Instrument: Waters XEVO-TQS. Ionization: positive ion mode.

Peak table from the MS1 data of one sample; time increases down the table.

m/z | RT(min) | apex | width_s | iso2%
250.355 | 1.41 | 4.6e7 | 6 | -
249.778 | 1.41 | 4.3e7 | 6 | -
250.419 | 1.41 | 4.2e7 | 10 | -
249.650 | 1.41 | 3.8e7 | 6 | -
250.483 | 1.41 | 3.7e7 | 12 | -
250.547 | 1.41 | 2.8e7 | 10 | -
249.586 | 1.41 | 2.8e7 | 6 | -
250.611 | 1.41 | 1.7e7 | 6 | -
250.675 | 1.41 | 1.6e7 | 10 | -
250.739 | 1.41 | 1.1e7 | 6 | -
250.995 | 1.41 | 8.4e6 | 12 | -
227.495 | 1.41 | 7.6e6 | 14 | -
251.379 | 1.41 | 6.1e6 | 8 | -
226.662 | 1.41 | 5.4e6 | 12 | -
108.962 | 1.41 | 4.2e6 | 16 | -
74.379 | 1.41 | 4.0e6 | 29 | -
142.903 | 1.41 | 3.6e6 | 18 | -
108.834 | 1.44 | 7.4e6 | 24 | -
109.154 | 1.44 | 7.4e6 | 20 | -
109.026 | 1.44 | 5.9e6 | 20 | -
109.090 | 1.44 | 5.9e6 | 20 | -
227.559 | 1.44 | 5.1e6 | 16 | -
113.765 | 1.44 | 4.7e6 | 16 | -
73.675 | 1.44 | 4.1e6 | 47 | -
237.868 | 1.44 | 4.0e6 | 12 | -
176.779 | 1.44 | 3.6e6 | 31 | -
179.148 | 1.44 | 3.3e6 | 20 | -
179.084 | 1.44 | 3.1e6 | 22 | -
239.085 | 1.48 | 1.2e7 | 16 | -
238.957 | 1.48 | 1.0e7 | 10 | -
239.277 | 1.48 | 9.0e6 | 12 | -
194.645 | 1.48 | 4.6e6 | 24 | -
108.898 | 1.48 | 4.3e6 | 16 | -
88.213 | 1.48 | 3.1e6 | 14 | -
239.149 | 1.51 | 1.1e7 | 8 | -
238.765 | 1.51 | 9.8e6 | 10 | -
239.213 | 1.51 | 9.7e6 | 10 | -
238.829 | 1.51 | 8.8e6 | 8 | -
239.341 | 1.51 | 8.3e6 | 14 | -
239.021 | 1.51 | 7.1e6 | 12 | -
239.405 | 1.51 | 7.0e6 | 12 | -
238.701 | 1.51 | 6.4e6 | 14 | -
73.739 | 1.51 | 4.1e6 | 47 | -
176.843 | 1.51 | 3.3e6 | 16 | -
195.093 | 1.55 | 6.7e6 | 49 | -
195.349 | 1.55 | 5.0e6 | 33 | -
113.893 | 1.55 | 4.6e6 | 31 | -
113.957 | 1.55 | 4.5e6 | 31 | -
382.192 | 1.58 | 8.5e6 | 14 | -
382.128 | 1.58 | 8.4e6 | 12 | -
195.285 | 1.58 | 7.6e6 | 39 | -
381.936 | 1.58 | 7.2e6 | 10 | -
382.000 | 1.58 | 7.1e6 | 12 | -
195.029 | 1.58 | 7.0e6 | 37 | -
194.709 | 1.58 | 6.5e6 | 24 | -
382.384 | 1.58 | 5.8e6 | 8 | -
195.413 | 1.58 | 5.7e6 | 35 | -
194.901 | 1.58 | 5.7e6 | 33 | -
87.124 | 1.58 | 5.1e6 | 65 | -
114.021 | 1.58 | 4.2e6 | 37 | -
114.085 | 1.58 | 4.0e6 | 29 | -
114.149 | 1.58 | 3.4e6 | 45 | -
177.611 | 1.58 | 3.3e6 | 61 | -
88.149 | 1.61 | 4.0e6 | 29 | -
110.883 | 1.61 | 3.5e6 | 16 | -
222.116 | 1.61 | 3.3e6 | 31 | -
222.052 | 1.61 | 2.8e6 | 31 | -
227.110 | 1.65 | 1.6e7 | 10 | -
227.239 | 1.65 | 1.5e7 | 10 | -
226.982 | 1.65 | 1.5e7 | 14 | -
227.367 | 1.65 | 1.4e7 | 14 | -
227.303 | 1.65 | 1.4e7 | 18 | -
227.175 | 1.65 | 1.3e7 | 14 | -
207.388 | 1.65 | 1.3e7 | 37 | -
226.918 | 1.65 | 1.2e7 | 12 | -
227.431 | 1.65 | 1.2e7 | 12 | -
226.854 | 1.65 | 1.2e7 | 27 | -
227.046 | 1.65 | 1.2e7 | 18 | -
226.790 | 1.65 | 1.1e7 | 18 | -
226.726 | 1.65 | 1.1e7 | 12 | -
227.623 | 1.65 | 7.1e6 | 12 | -
226.662 | 1.65 | 7.0e6 | 12 | -
161.410 | 1.65 | 4.1e6 | 31 | -
149.179 | 1.65 | 3.9e6 | 27 | -
234.538 | 1.65 | 3.5e6 | 20 | -
289.990 | 1.68 | 1.6e7 | 6 | -
283.139 | 1.68 | 1.6e7 | 6 | -
283.267 | 1.68 | 1.5e7 | 8 | -
283.075 | 1.68 | 1.5e7 | 10 | -
283.203 | 1.68 | 1.3e7 | 8 | -
283.331 | 1.68 | 1.2e7 | 8 | -
282.883 | 1.68 | 1.2e7 | 8 | -
283.395 | 1.68 | 1.2e7 | 12 | -
283.523 | 1.68 | 1.1e7 | 8 | -
282.819 | 1.68 | 1.1e7 | 14 | -
283.011 | 1.68 | 1.0e7 | 8 | -
283.459 | 1.68 | 1.0e7 | 8 | -
283.587 | 1.68 | 9.8e6 | 10 | -
282.947 | 1.68 | 9.6e6 | 8 | -
283.651 | 1.68 | 8.7e6 | 12 | -
